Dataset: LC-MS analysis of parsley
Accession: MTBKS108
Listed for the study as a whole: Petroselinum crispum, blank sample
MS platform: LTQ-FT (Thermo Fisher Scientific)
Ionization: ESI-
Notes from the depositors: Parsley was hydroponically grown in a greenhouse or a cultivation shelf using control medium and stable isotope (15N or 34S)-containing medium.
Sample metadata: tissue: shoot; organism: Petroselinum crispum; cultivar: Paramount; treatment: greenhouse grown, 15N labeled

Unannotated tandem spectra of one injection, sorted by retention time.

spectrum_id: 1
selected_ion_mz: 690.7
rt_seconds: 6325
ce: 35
       m/z    rel_int
---------------------
     480.7        309
     518.8        188
     595.8        148
     601.9        350
     602.6        491
     603.7        246
     617.4        158
     619.5        347
     634.1        334
     635.4        233
     639.1        236
     642.7        152
     646.0        385
     646.6        392
     647.4        999
     651.0        182
     654.8        242
     656.6        401
     659.3        689
     660.9        308
     661.8        655
     662.7        507
     663.6        519
     668.1        759
     670.0        297
     675.8        518
     677.2        709
     682.0        212

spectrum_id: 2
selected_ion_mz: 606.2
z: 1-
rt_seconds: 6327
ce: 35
       m/z    rel_int
---------------------
     269.1        999
     270.2        544
     425.0         92
     441.0         96
     456.1         86
     473.2        160
     474.4        174
     515.8        197
     516.9        128
     519.0         87
     531.5        105
     536.0        311
     536.7        127
     545.4        353
     546.5        221
     553.1        186
     559.7        191
     561.6        713
     562.7        201
     564.1        893
     575.8        171
     578.5        230
     579.8        239
     587.7        412
     588.5        203
     592.6        279
     596.5        440
     606.3        123

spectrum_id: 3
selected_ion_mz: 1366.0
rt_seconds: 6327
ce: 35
       m/z    rel_int
---------------------
    1006.0        169
    1150.5         71
    1205.9        999
    1251.0         93

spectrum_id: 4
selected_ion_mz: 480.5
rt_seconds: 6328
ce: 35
       m/z    rel_int
---------------------
     317.9        111
     326.6        100
     390.3        201
     409.0        376
     422.9        121
     426.9        132
     433.6        281
     435.8        656
     436.7        999
     437.7        310
     438.4        422
     440.3        195
     443.6        437
     448.6        102
     450.1        202
     452.3        134
     453.0        207
     453.7        182
     455.8        178
     457.7        161
     458.7        306
     461.7        365
     462.8        360
     466.2        285
     466.9        153
     469.8        157
     471.4        718
     480.6        157

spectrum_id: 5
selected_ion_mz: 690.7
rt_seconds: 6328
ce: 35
       m/z    rel_int
---------------------
     403.2        130
     577.4        203
     592.7        152
     600.7        372
     601.6        156
     606.1        179
     613.8        131
     615.1        488
     632.6        237
     634.5        122
     644.9        554
     646.0        999
     646.9        521
     647.5        462
     648.4        280
     651.3        130
     655.2        178
     659.4        267
     663.1        153
     663.8        453
     665.4        275
     666.4        286
     668.2        465
     669.7        119
     672.7        683
     673.4        138
     674.3        325
     676.9        230

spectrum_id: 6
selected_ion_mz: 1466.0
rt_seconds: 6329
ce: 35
       m/z    rel_int
---------------------
     875.1        287
    1305.8        999
    1370.9        516

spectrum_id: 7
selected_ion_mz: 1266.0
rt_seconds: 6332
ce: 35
       m/z    rel_int
---------------------
     923.7         73
     944.1         64
    1006.1        121
    1099.5         78
    1105.9        999
    1131.7        104
    1176.6         51
    1186.5        202
    1193.3         51
    1199.1        201
    1201.3        113
    1208.3        246
    1225.0         87
    1239.3         82
    1247.0         97

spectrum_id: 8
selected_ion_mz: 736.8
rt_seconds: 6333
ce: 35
       m/z    rel_int
---------------------
     603.2        156
     615.1        235
     639.6        165
     648.6        162
     653.0        134
     663.9        157
     674.0        129
     676.5        160
     678.1        214
     679.1        197
     681.1        180
     690.8        231
     691.5        328
     692.7        529
     693.6        347
     700.1        262
     700.8        380
     703.5        225
     705.7        256
     708.8        223
     709.5        229
     714.9        999
     717.2        205
     718.8        725
     719.8        155
     722.7        390
     727.5        596
     737.0        228

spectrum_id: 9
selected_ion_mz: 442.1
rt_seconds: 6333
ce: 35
       m/z    rel_int
---------------------
     295.9        149
     311.2        119
     354.0        205
     369.8        450
     370.9        191
     376.0        115
     381.5        179
     384.9        242
     386.6        174
     387.9        279
     393.1        177
     396.0        215
     397.0        116
     397.9        799
     398.6        999
     399.8        136
     400.7        275
     401.8        238
     405.9        464
     406.8        434
     409.7        170
     411.5        228
     414.5        706
     423.3        986
     424.0        811
     427.4        357
     432.5        595
     433.6        125
